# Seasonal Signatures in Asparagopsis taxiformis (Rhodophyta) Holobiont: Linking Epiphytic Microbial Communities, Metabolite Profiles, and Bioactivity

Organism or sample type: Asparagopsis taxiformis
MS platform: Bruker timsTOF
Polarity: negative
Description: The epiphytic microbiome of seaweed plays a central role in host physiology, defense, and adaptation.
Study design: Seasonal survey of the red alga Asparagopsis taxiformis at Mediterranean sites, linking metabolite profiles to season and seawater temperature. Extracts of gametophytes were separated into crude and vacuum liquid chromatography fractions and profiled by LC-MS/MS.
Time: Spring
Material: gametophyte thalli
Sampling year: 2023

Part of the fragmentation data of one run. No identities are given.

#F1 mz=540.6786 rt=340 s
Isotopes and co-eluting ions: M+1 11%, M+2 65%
126.9049 : 100

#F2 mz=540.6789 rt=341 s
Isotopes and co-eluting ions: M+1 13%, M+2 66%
248.9935 : 24, 126.9050 : 100

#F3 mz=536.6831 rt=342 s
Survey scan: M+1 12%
112.9864 : 100

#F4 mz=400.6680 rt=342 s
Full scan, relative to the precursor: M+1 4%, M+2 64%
126.9036 : 100

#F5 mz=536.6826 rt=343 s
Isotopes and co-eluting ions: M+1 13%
334.8565 : 60, 254.7496 : 71, 126.9038 : 84, 116.9290 : 100

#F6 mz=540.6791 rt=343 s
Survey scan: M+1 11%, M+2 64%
336.8489 : 54, 180.8271 : 80, 126.9044 : 100

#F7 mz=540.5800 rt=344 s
126.9057 : 100

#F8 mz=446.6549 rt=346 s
160.8447 : 3, 158.8458 : 8, 144.9086 : 3, 126.9046 : 100, 111.0793 : 3

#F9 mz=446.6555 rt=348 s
158.8446 : 5, 126.9047 : 100

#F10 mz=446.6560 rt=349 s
160.8437 : 5, 158.8451 : 2, 126.9051 : 100

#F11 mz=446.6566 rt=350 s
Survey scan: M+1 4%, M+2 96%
126.9053 : 100

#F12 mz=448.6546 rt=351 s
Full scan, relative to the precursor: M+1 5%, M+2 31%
172.8441 : 2, 160.8438 : 4, 126.9046 : 100

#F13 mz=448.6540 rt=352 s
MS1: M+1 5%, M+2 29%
303.9384 : 2, 160.8437 : 4, 158.8457 : 5, 126.9049 : 100

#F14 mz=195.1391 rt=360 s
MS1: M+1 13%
195.1380 : 80, 138.0651 : 100

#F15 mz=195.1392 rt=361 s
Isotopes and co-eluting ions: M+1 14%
195.1391 : 100, 109.0659 : 44

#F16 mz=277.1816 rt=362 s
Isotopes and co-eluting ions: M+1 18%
277.1822 : 100, 205.1623 : 60

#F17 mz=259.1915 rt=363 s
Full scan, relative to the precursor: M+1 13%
259.1938 : 100, 213.1874 : 55, 195.1770 : 19, 183.1757 : 40, 155.1432 : 28

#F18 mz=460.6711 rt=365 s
334.8953 : 100, 296.7784 : 70, 126.9020 : 70

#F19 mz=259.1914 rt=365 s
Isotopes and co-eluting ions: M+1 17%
213.1868 : 81, 211.1694 : 53, 183.1752 : 100, 112.9862 : 35

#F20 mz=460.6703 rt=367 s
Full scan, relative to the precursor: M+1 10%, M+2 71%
220.1479 : 100

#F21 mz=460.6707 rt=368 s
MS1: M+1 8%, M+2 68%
126.9060 : 100

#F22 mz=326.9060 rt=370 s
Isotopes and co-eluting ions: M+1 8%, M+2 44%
120.9131 : 100

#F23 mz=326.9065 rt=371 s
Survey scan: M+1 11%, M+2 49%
326.9066 : 100, 172.8422 : 100

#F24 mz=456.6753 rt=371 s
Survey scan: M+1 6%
126.9044 : 100

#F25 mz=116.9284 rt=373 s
100.9272 : 100

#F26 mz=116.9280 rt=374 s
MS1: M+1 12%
116.9294 : 100

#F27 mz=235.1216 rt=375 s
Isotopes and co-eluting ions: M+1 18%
177.0942 : 100

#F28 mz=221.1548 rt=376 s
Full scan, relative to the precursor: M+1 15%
221.1545 : 93, 205.1236 : 100, 156.9442 : 93

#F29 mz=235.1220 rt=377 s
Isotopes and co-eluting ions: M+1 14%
235.1188 : 100, 218.0932 : 48, 177.0897 : 68

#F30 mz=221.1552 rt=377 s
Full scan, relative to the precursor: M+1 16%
221.1541 : 100, 205.1262 : 78

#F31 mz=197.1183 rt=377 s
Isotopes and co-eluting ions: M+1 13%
153.1287 : 100

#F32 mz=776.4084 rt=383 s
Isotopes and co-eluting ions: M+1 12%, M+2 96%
776.4096 : 100, 774.4001 : 54, 758.3914 : 43, 526.6464 : 41, 524.6481 : 85, 479.6558 : 45, 442.7235 : 48, 400.7354 : 49, 320.8232 : 36, 218.8301 : 46, 214.8998 : 92

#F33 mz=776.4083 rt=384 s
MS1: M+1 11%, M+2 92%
776.4106 : 100, 524.6483 : 27, 477.6523 : 26, 398.7339 : 55, 216.8951 : 37, 214.8974 : 42, 126.9052 : 52

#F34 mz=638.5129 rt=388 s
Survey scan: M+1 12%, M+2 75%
126.9044 : 100

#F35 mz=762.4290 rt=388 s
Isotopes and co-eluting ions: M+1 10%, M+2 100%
640.5098 : 54, 638.5146 : 64, 636.5161 : 57, 634.5155 : 19, 558.5868 : 34, 556.5853 : 100, 554.5966 : 13, 480.6738 : 21, 478.6780 : 66, 476.6742 : 23, 401.7532 : 13, 396.7538 : 31, 358.8191 : 12, 216.8327 : 13, 126.9045 : 25

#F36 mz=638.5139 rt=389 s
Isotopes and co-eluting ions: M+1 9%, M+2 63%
396.7574 : 38, 126.9040 : 100

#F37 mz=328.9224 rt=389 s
297.1273 : 100

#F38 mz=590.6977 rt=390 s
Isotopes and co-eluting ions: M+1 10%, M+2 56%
240.8290 : 63, 126.9044 : 100

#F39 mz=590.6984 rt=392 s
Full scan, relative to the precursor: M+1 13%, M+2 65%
350.9387 : 54, 348.9408 : 45, 310.8336 : 47, 236.7504 : 55, 224.8339 : 80, 194.0269 : 44, 126.9053 : 100, 118.9299 : 47, 116.9273 : 49

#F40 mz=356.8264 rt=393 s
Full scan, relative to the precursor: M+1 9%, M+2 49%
294.9040 : 68, 250.7533 : 50, 188.9410 : 100

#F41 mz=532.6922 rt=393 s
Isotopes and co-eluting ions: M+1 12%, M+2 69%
438.3179 : 27, 216.8965 : 43, 126.9055 : 100

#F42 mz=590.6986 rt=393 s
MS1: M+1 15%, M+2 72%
301.9422 : 33, 252.8284 : 44, 224.8377 : 37, 194.0229 : 33, 126.9051 : 100

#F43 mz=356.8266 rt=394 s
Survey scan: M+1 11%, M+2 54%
294.9050 : 100, 188.9413 : 96

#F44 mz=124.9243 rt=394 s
123.9023 : 100

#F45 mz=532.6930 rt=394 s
218.8952 : 31, 126.9046 : 100

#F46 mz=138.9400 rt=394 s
115.9191 : 100

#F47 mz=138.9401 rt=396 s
115.9205 : 100

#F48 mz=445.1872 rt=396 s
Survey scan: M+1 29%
277.1815 : 100

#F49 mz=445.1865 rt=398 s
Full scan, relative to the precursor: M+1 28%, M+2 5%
126.9061 : 100

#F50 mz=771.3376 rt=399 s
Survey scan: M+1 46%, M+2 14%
266.1126 : 32, 265.1074 : 100, 145.0589 : 14, 145.0505 : 66, 126.9030 : 30, 119.0501 : 25, 115.0406 : 17

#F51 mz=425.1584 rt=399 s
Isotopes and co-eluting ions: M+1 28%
328.1306 : 82, 126.9050 : 100

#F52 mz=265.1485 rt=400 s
265.1485 : 100

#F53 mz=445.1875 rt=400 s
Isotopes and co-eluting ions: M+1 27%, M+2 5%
144.9943 : 100

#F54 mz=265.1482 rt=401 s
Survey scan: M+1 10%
265.1499 : 100, 126.9068 : 42

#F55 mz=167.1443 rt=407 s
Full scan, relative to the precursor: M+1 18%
109.0656 : 100

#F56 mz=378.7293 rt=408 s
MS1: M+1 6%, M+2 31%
191.1461 : 100

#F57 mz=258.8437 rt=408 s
155.1418 : 100

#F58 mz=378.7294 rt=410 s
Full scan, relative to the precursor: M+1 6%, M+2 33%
343.9636 : 100

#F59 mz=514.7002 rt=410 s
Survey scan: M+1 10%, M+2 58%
292.8270 : 25, 270.9274 : 24, 242.9163 : 18, 158.8440 : 17, 126.9043 : 100

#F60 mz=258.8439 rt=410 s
213.1864 : 100, 168.1462 : 33, 141.9939 : 43

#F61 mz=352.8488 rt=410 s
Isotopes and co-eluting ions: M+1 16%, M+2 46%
291.1994 : 100

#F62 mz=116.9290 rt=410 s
116.9289 : 100

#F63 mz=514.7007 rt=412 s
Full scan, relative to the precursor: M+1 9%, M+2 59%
352.8422 : 22, 270.9266 : 29, 126.9052 : 100

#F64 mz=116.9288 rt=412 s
116.9295 : 100

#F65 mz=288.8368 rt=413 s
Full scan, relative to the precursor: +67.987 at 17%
287.2210 : 76, 287.2178 : 76, 243.2228 : 100, 242.2222 : 86, 241.2155 : 74, 211.2051 : 76, 183.1756 : 82

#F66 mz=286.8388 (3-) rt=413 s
482.3159 : 20, 286.8392 : 18, 285.2090 : 21, 260.8412 : 29, 258.8437 : 74, 256.8448 : 18, 245.8776 : 17, 241.2182 : 100, 183.1712 : 21, 120.9120 : 30, 118.9130 : 32, 100.7985 : 17

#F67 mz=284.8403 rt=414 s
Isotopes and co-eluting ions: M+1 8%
256.8485 : 75, 118.9134 : 100

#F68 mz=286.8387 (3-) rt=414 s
517.1882 : 38, 288.8361 : 29, 260.8400 : 94, 258.8434 : 87, 256.8442 : 100, 241.2185 : 98, 212.2119 : 49, 188.9402 : 28, 183.1760 : 36, 156.9402 : 38, 120.9092 : 39, 118.9134 : 50

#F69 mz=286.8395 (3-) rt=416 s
286.8394 : 30, 260.8397 : 29, 258.8436 : 100, 241.2173 : 75, 230.8496 : 38, 211.2124 : 30, 188.9409 : 60, 130.9909 : 30, 127.0055 : 43, 120.9125 : 77, 118.9143 : 50

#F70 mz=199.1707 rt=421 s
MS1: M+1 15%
199.1714 : 100

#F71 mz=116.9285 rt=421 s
116.9297 : 100

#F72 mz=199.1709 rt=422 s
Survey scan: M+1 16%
199.1696 : 100, 135.0465 : 63

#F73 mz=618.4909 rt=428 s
504.2460 : 57, 399.0129 : 54, 126.9047 : 100

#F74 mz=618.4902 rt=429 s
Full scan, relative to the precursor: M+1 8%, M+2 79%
126.9048 : 100
